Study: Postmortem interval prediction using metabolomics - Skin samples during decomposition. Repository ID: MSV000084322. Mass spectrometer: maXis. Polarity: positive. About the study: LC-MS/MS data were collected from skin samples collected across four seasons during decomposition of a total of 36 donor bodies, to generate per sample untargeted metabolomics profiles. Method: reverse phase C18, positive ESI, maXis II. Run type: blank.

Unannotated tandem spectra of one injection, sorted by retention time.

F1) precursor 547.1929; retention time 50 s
(233.038, 0.02); (233.085, 0.12); (234.077, 0.01); (235.101, 0.02); (261.107, 0.02); (297.120, 0.01); (313.365, 0.01); (320.922, 0.01); (321.042, 0.02); (334.172, 0.01); (336.962, 0.01); (337.016, 0.02); (337.104, 1.00); (337.321, 0.01); (338.106, 0.21); (339.067, 0.01); (339.110, 0.04); (365.139, 0.01); (366.143, 0.01); (443.977, 0.01); (513.151, 0.01); (523.966, 0.01)

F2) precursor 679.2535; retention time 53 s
(216.079, 0.02); (220.845, 0.02); (233.080, 0.02); (243.060, 0.01); (243.107, 0.01); (265.003, 0.02); (265.255, 0.01); (267.022, 0.02); (325.115, 0.01); (337.107, 0.59); (338.011, 0.01); (338.086, 0.02); (338.113, 0.08); (339.137, 0.01); (365.090, 0.10); (365.136, 1.00); (366.058, 0.02); (366.140, 0.17); (367.151, 0.04); (368.128, 0.02); (424.837, 0.01); (485.085, 0.02)

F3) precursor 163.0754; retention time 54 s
(105.032, 0.57); (106.043, 0.07); (163.079, 1.00)

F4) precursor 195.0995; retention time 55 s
(94.911, 0.21); (159.119, 0.28); (179.097, 0.25); (193.074, 0.20); (195.099, 1.00)

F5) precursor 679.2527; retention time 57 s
(243.108, 0.02); (336.964, 0.03); (337.045, 0.08); (337.105, 0.44); (338.026, 0.02); (338.112, 0.18); (339.190, 0.04); (340.059, 0.02); (355.261, 0.02); (356.168, 0.02); (364.998, 0.05); (365.087, 0.19); (365.137, 1.00); (366.047, 0.02); (366.143, 0.17); (367.144, 0.04); (370.256, 0.03); (397.038, 0.02); (435.954, 0.02); (451.275, 0.02); (523.314, 0.03); (550.325, 0.02)

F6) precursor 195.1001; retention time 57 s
(131.956, 0.18); (136.121, 0.05); (150.995, 0.15); (195.099, 1.00)

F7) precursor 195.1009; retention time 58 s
(95.053, 0.07); (105.035, 0.05); (106.019, 0.05); (169.096, 0.10); (190.993, 0.13); (195.098, 1.00)

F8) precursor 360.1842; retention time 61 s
(81.071, 0.10); (105.037, 0.15); (154.083, 0.03); (163.081, 1.00); (163.169, 0.02); (164.073, 0.11); (215.056, 0.07); (221.032, 0.09); (224.947, 0.05); (251.127, 0.07); (252.954, 0.09); (269.138, 0.04); (283.030, 0.06); (289.188, 0.12); (300.317, 0.06); (333.231, 0.10); (333.309, 0.07); (343.144, 0.06)

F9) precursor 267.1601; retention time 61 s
(99.084, 1.00); (197.010, 0.73); (209.038, 0.89); (209.115, 0.55); (243.053, 0.95); (245.061, 0.53); (249.186, 0.69); (251.202, 0.71); (263.021, 0.43); (263.070, 0.67)

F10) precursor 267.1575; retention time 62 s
(132.069, 0.08); (152.075, 0.25); (182.940, 0.21); (205.153, 0.30); (215.037, 0.11); (245.032, 0.20); (251.306, 0.05); (265.150, 0.19); (267.158, 1.00)

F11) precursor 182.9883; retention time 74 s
(141.955, 0.28); (158.972, 0.56); (159.968, 1.00); (177.988, 0.54); (179.978, 0.47)

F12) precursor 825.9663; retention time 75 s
(217.071, 0.18); (243.884, 0.21); (244.836, 0.14); (246.848, 0.14); (246.931, 0.20); (259.899, 0.20); (337.059, 0.17); (357.894, 0.26); (391.924, 0.22); (418.512, 0.26); (531.301, 0.12); (567.332, 0.16); (568.857, 0.25); (583.186, 0.22); (596.237, 0.22); (649.873, 0.12); (690.034, 0.15); (695.936, 0.23); (695.969, 0.16); (790.025, 0.26); (823.049, 0.23); (825.973, 1.00)

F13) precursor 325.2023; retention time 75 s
(178.995, 0.28); (248.185, 0.30); (248.967, 0.17); (255.715, 0.07); (266.261, 0.23); (267.055, 0.23); (267.154, 0.28); (275.116, 0.22); (286.156, 0.25); (301.091, 0.20); (325.204, 1.00)

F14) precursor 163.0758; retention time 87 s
(105.039, 0.15); (163.079, 1.00)

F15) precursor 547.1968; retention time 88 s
(149.060, 0.03); (203.031, 0.03); (229.931, 0.03); (233.012, 0.02); (233.042, 0.03); (233.078, 0.32); (234.089, 0.06); (261.107, 0.03); (265.998, 0.01); (317.222, 0.04); (325.177, 0.02); (334.157, 0.01); (334.736, 0.01); (336.987, 0.02); (337.008, 0.02); (337.106, 1.00); (338.111, 0.19); (338.222, 0.02); (339.114, 0.04); (387.065, 0.02); (468.035, 0.02); (545.292, 0.02)

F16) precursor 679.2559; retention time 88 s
(135.119, 0.02); (163.062, 0.02); (267.072, 0.03); (313.211, 0.02); (337.104, 0.66); (338.101, 0.07); (338.691, 0.01); (339.061, 0.02); (339.115, 0.03); (339.947, 0.01); (365.138, 1.00); (365.278, 0.02); (366.043, 0.03); (366.094, 0.12); (366.127, 0.15); (367.088, 0.04); (367.146, 0.03); (369.289, 0.01); (374.201, 0.02); (377.037, 0.03); (485.056, 0.03); (537.112, 0.03)

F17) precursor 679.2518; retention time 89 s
(243.097, 0.03); (313.132, 0.02); (335.349, 0.02); (336.933, 0.04); (337.104, 0.59); (337.209, 0.02); (337.807, 0.01); (338.115, 0.07); (338.988, 0.04); (340.381, 0.01); (364.098, 0.02); (365.016, 0.02); (365.069, 0.06); (365.138, 1.00); (365.213, 0.01); (366.099, 0.05); (366.143, 0.22); (367.046, 0.02); (367.138, 0.04); (369.359, 0.01); (677.352, 0.02)

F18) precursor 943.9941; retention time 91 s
(371.656, 0.02); (424.464, 0.15); (447.002, 0.08); (467.012, 0.02); (481.101, 0.11); (491.227, 0.08); (498.487, 0.16); (574.998, 0.07); (657.916, 0.06); (677.903, 0.10); (709.148, 0.06); (872.055, 0.06); (901.998, 0.13); (926.620, 0.06); (943.990, 1.00)

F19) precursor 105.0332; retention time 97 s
(105.034, 1.00); (105.067, 0.13)

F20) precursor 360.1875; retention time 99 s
(163.031, 0.10); (163.077, 1.00); (164.086, 0.19); (165.076, 0.11); (178.986, 0.04); (337.130, 0.12); (337.219, 0.07); (343.141, 0.07); (357.220, 0.09)

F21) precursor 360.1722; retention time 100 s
(163.040, 0.09); (163.076, 1.00); (163.825, 0.05); (164.065, 0.13); (164.165, 0.10); (227.144, 0.14); (255.178, 0.10); (300.254, 0.13); (318.157, 0.11); (333.231, 0.13); (339.204, 0.17)

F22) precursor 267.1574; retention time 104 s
(97.105, 0.16); (109.107, 0.22); (135.123, 0.17); (179.143, 0.27); (223.055, 0.05); (248.243, 0.35); (249.153, 0.43); (267.158, 1.00)

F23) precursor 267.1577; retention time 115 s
(91.037, 0.10); (219.115, 0.17); (223.001, 0.11); (223.209, 0.24); (243.061, 0.18); (244.062, 0.09); (245.180, 0.04); (245.796, 0.07); (256.921, 0.06); (267.157, 1.00)

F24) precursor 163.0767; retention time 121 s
(105.035, 0.16); (119.887, 0.04); (163.080, 1.00)

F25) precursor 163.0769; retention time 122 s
(94.095, 0.04); (105.004, 0.11); (105.033, 0.43); (105.074, 0.12); (163.078, 1.00)

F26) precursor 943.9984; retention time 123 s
(105.015, 0.10); (236.171, 0.03); (366.156, 0.04); (368.456, 0.11); (434.919, 0.05); (487.268, 0.05); (495.174, 0.05); (507.048, 0.06); (525.108, 0.07); (605.801, 0.05); (613.144, 0.05); (628.201, 0.03); (634.019, 0.03); (663.363, 0.07); (720.188, 0.05); (735.378, 0.05); (769.944, 0.07); (882.750, 0.09); (901.990, 0.07); (932.006, 0.04); (943.994, 1.00)

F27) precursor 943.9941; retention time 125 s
(319.921, 0.06); (333.152, 0.04); (365.122, 0.04); (444.166, 0.05); (454.927, 0.03); (461.148, 0.03); (463.147, 0.07); (471.242, 0.03); (480.980, 0.07); (485.020, 0.05); (496.992, 0.06); (603.028, 0.04); (605.422, 0.06); (657.927, 0.02); (663.336, 0.03); (716.631, 0.02); (748.389, 0.02); (807.235, 0.04); (874.257, 0.04); (902.028, 0.05); (902.080, 0.10); (943.997, 1.00)

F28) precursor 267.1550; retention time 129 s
(93.066, 0.92); (101.089, 0.82); (167.076, 0.92); (169.051, 1.00); (199.026, 0.97); (205.185, 0.79); (245.050, 0.69); (249.121, 0.64)

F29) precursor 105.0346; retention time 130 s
(105.034, 1.00); (105.075, 0.13)

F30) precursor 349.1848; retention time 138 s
(105.020, 0.54); (105.044, 0.90); (149.053, 0.68); (151.093, 0.21); (163.068, 0.92); (223.034, 0.69); (232.953, 0.93); (257.099, 0.68); (268.074, 0.66); (280.903, 0.77); (283.160, 0.46); (287.098, 0.69); (289.164, 0.28); (303.243, 0.69); (315.072, 1.00)

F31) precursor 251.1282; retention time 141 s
(153.125, 0.46); (173.050, 1.00); (245.077, 0.62)

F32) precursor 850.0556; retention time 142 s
(227.903, 0.17); (230.932, 0.14); (256.967, 0.18); (363.938, 0.14); (389.063, 0.19); (391.932, 0.12); (404.853, 0.13); (409.066, 0.12); (522.955, 0.15); (547.682, 0.13); (563.962, 0.15); (637.362, 0.13); (655.211, 0.14); (675.955, 0.15); (676.011, 0.16); (676.971, 0.18); (807.905, 0.17); (807.973, 1.00); (809.003, 0.25); (809.039, 0.19); (821.987, 0.12); (850.047, 0.17)

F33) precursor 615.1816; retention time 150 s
(233.079, 0.14); (258.846, 0.08); (267.082, 0.16); (301.086, 0.14); (321.210, 0.10); (330.969, 0.19); (333.026, 0.13); (336.158, 0.14); (337.057, 0.24); (337.104, 1.00); (337.212, 0.15); (338.110, 0.25); (339.120, 0.16); (350.972, 0.15); (357.217, 0.12); (359.268, 0.11); (365.147, 0.11); (377.061, 0.11); (402.934, 0.10); (405.013, 0.24); (405.136, 0.14); (407.033, 0.09)

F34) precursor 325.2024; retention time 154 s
(111.118, 0.87); (115.079, 0.45); (163.054, 0.75); (247.243, 0.72); (266.269, 0.31); (284.267, 0.39); (306.006, 0.54); (323.165, 1.00)

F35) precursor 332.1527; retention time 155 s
(105.031, 0.21); (149.061, 1.00); (150.071, 0.18); (150.168, 0.01); (210.987, 0.10); (217.071, 0.05); (329.168, 0.03)

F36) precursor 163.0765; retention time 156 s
(105.033, 0.32); (163.079, 1.00)

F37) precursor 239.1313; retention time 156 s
(95.078, 0.18); (105.035, 0.15); (117.069, 0.19); (117.089, 0.09); (126.062, 0.14); (135.105, 0.21); (137.133, 0.19); (163.031, 0.36); (163.078, 1.00); (164.085, 0.27); (179.071, 0.12); (195.125, 0.17); (232.952, 0.04)

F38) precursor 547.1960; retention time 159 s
(115.965, 0.01); (163.063, 0.01); (233.018, 0.01); (233.080, 0.11); (247.045, 0.02); (282.964, 0.01); (337.107, 1.00); (338.111, 0.15); (339.090, 0.01); (339.118, 0.02); (365.141, 0.01); (452.912, 0.01); (455.079, 0.01); (513.675, 0.01); (529.161, 0.01); (545.284, 0.01)

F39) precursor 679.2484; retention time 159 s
(243.090, 0.01); (295.064, 0.01); (337.105, 0.47); (338.108, 0.13); (339.119, 0.02); (339.246, 0.01); (363.162, 0.01); (365.137, 1.00); (366.081, 0.02); (366.138, 0.25); (367.146, 0.06); (374.191, 0.01); (430.001, 0.01); (467.039, 0.01); (659.397, 0.01)

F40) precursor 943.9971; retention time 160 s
(263.167, 0.04); (337.053, 0.07); (337.110, 0.04); (344.978, 0.05); (365.070, 0.05); (368.156, 0.09); (370.435, 0.03); (406.025, 0.06); (451.135, 0.03); (467.313, 0.08); (479.324, 0.06); (586.188, 0.04); (630.908, 0.05); (730.808, 0.03); (748.010, 0.05); (789.969, 0.05); (820.098, 0.05); (854.185, 0.05); (869.120, 0.05); (902.016, 0.09); (902.989, 0.07); (943.985, 1.00)

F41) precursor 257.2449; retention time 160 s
(89.057, 0.47); (163.059, 0.55); (163.147, 0.68); (169.069, 0.92); (187.173, 0.53); (197.114, 0.61); (201.097, 0.58); (220.216, 1.00); (239.136, 0.25); (241.010, 0.33)

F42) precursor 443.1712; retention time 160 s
(193.090, 0.06); (223.092, 0.07); (233.078, 1.00); (233.109, 0.07); (234.068, 0.16); (234.097, 0.06); (235.064, 0.07); (253.081, 0.07); (259.044, 0.08); (269.007, 0.08); (298.099, 0.03); (337.112, 0.08); (345.177, 0.07); (380.232, 0.05); (389.177, 0.05); (427.344, 0.08); (441.095, 0.06); (441.207, 0.08)

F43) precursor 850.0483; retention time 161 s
(233.079, 0.16); (245.939, 0.18); (329.991, 0.22); (399.024, 0.18); (431.946, 0.30); (438.036, 0.17); (445.120, 0.19); (506.927, 0.16); (579.135, 0.27); (583.972, 0.13); (592.204, 0.16); (636.383, 0.17); (638.378, 0.13); (655.939, 0.16); (675.813, 0.16); (675.943, 0.19); (696.987, 0.14); (750.260, 0.16); (807.857, 0.23); (807.927, 0.38); (808.011, 1.00); (847.938, 0.30)

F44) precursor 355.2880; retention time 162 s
(105.037, 0.16); (150.063, 1.00); (195.093, 0.78); (196.103, 0.64); (222.050, 0.54); (233.083, 0.46); (249.002, 0.65); (256.084, 0.68); (265.023, 0.81); (295.259, 0.32); (331.182, 0.54); (343.171, 0.57)

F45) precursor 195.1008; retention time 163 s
(151.038, 0.17); (171.035, 0.11); (179.115, 0.08); (195.099, 1.00)

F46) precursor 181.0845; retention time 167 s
(96.090, 0.20); (97.981, 0.22); (97.992, 0.23); (114.987, 0.21); (130.968, 0.05); (159.966, 0.57); (163.078, 0.26); (173.043, 0.22); (177.985, 0.38); (181.084, 1.00)

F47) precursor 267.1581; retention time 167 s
(97.072, 0.62); (233.002, 0.62); (239.023, 0.41); (242.965, 0.56); (245.022, 0.55); (247.098, 1.00); (265.056, 0.77); (265.129, 0.53)

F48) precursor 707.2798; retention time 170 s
(243.109, 0.03); (249.034, 0.04); (265.009, 0.03); (301.001, 0.03); (337.100, 0.11); (365.006, 0.05); (365.087, 0.12); (365.138, 1.00); (366.079, 0.03); (366.142, 0.20); (367.109, 0.07); (367.155, 0.03); (393.195, 0.04); (407.039, 0.04); (410.057, 0.03); (417.084, 0.04); (426.082, 0.03); (450.177, 0.03); (453.301, 0.03); (499.203, 0.03); (636.307, 0.04); (705.311, 0.03)

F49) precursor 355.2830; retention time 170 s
(105.035, 0.08); (195.160, 0.07); (219.027, 0.10); (281.177, 0.09); (285.074, 0.10); (304.238, 0.07); (307.164, 0.09); (319.071, 0.16); (348.996, 0.07); (353.080, 0.06); (353.193, 0.13); (355.286, 1.00)

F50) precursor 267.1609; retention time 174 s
(80.946, 0.72); (101.025, 1.00); (143.084, 0.93); (158.953, 0.27); (160.991, 0.63); (161.105, 0.97); (173.084, 0.76); (189.128, 0.18); (192.127, 0.75); (206.090, 0.66); (220.030, 0.45); (237.123, 0.19); (240.089, 0.67); (245.062, 0.40); (247.200, 0.46); (249.113, 0.55); (265.158, 0.94)

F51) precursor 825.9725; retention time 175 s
(248.919, 0.11); (254.934, 0.12); (287.904, 0.14); (298.843, 0.12); (335.951, 0.11); (337.097, 0.11); (339.945, 0.10); (365.128, 0.11); (371.099, 0.11); (371.965, 0.12); (534.062, 0.13); (581.935, 0.18); (582.290, 0.18); (583.929, 0.13); (633.109, 0.12); (666.397, 0.15); (690.769, 0.12); (735.095, 0.10); (737.189, 0.11); (821.982, 0.14); (823.021, 0.17); (825.971, 1.00)

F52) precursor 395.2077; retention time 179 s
(160.984, 0.07); (185.114, 0.62); (186.120, 0.21); (233.077, 1.00); (234.077, 0.21); (235.070, 0.03); (267.052, 0.11); (303.185, 0.08); (309.120, 0.07); (337.077, 0.07); (337.220, 0.06); (354.077, 0.04); (378.338, 0.07); (379.086, 0.07); (389.240, 0.13); (393.294, 0.07)

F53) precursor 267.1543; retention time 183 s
(111.085, 0.14); (136.047, 0.14); (191.098, 0.10); (206.130, 0.04); (214.930, 0.10); (217.979, 0.11); (236.094, 0.13); (250.105, 0.08); (251.181, 0.12); (251.201, 0.09); (263.081, 0.06); (267.156, 1.00)

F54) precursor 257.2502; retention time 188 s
(163.082, 0.22); (170.984, 0.04); (172.164, 0.21); (181.153, 0.25); (193.958, 0.33); (199.134, 0.15); (210.078, 0.09); (229.099, 0.26); (235.089, 0.58); (247.079, 0.16); (250.928, 0.23); (257.247, 1.00)

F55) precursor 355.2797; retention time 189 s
(105.038, 0.20); (158.055, 0.22); (195.095, 0.21); (207.076, 0.16); (223.059, 0.25); (233.082, 0.06); (275.195, 0.11); (327.168, 0.17); (333.212, 0.07); (353.203, 0.22); (355.284, 1.00)

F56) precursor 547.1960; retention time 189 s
(163.985, 0.01); (166.022, 0.01); (181.040, 0.01); (222.976, 0.02); (233.076, 0.15); (234.095, 0.01); (235.085, 0.01); (236.085, 0.01); (264.897, 0.01); (299.913, 0.01); (331.216, 0.01); (337.004, 0.02); (337.045, 0.11); (337.106, 1.00); (338.052, 0.03); (338.110, 0.16); (339.116, 0.01); (340.362, 0.02); (343.166, 0.02); (383.267, 0.01); (452.940, 0.01); (487.236, 0.02)

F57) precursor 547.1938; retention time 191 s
(233.078, 0.14); (279.099, 0.01); (283.028, 0.01); (337.006, 0.04); (337.105, 1.00); (338.107, 0.21); (339.098, 0.02); (492.815, 0.01); (507.242, 0.01)

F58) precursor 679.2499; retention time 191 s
(181.030, 0.01); (243.095, 0.02); (284.068, 0.02); (294.059, 0.01); (337.026, 0.02); (337.105, 0.59); (338.110, 0.11); (339.086, 0.01); (340.085, 0.01); (363.072, 0.01); (365.035, 0.04); (365.135, 1.00); (366.088, 0.03); (366.141, 0.26); (367.141, 0.03); (398.998, 0.01)

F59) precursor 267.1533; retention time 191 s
(155.114, 1.00); (173.003, 0.93); (185.061, 0.67); (211.029, 0.48); (216.899, 0.55); (234.057, 0.67); (245.038, 0.32); (249.104, 0.64); (249.153, 0.42); (250.122, 0.48); (250.213, 0.43); (251.097, 0.67); (263.083, 0.80)

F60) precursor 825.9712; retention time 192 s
(250.906, 0.09); (251.997, 0.10); (267.994, 0.11); (337.001, 0.12); (337.909, 0.15); (344.941, 0.12); (358.891, 0.10); (365.124, 0.10); (405.068, 0.12); (457.976, 0.10); (469.917, 0.11); (470.902, 0.13); (471.866, 0.10); (535.158, 0.13); (549.234, 0.10); (559.373, 0.15); (582.889, 0.10); (693.949, 0.14); (746.997, 0.14); (765.281, 0.10); (775.370, 0.10); (825.961, 1.00)
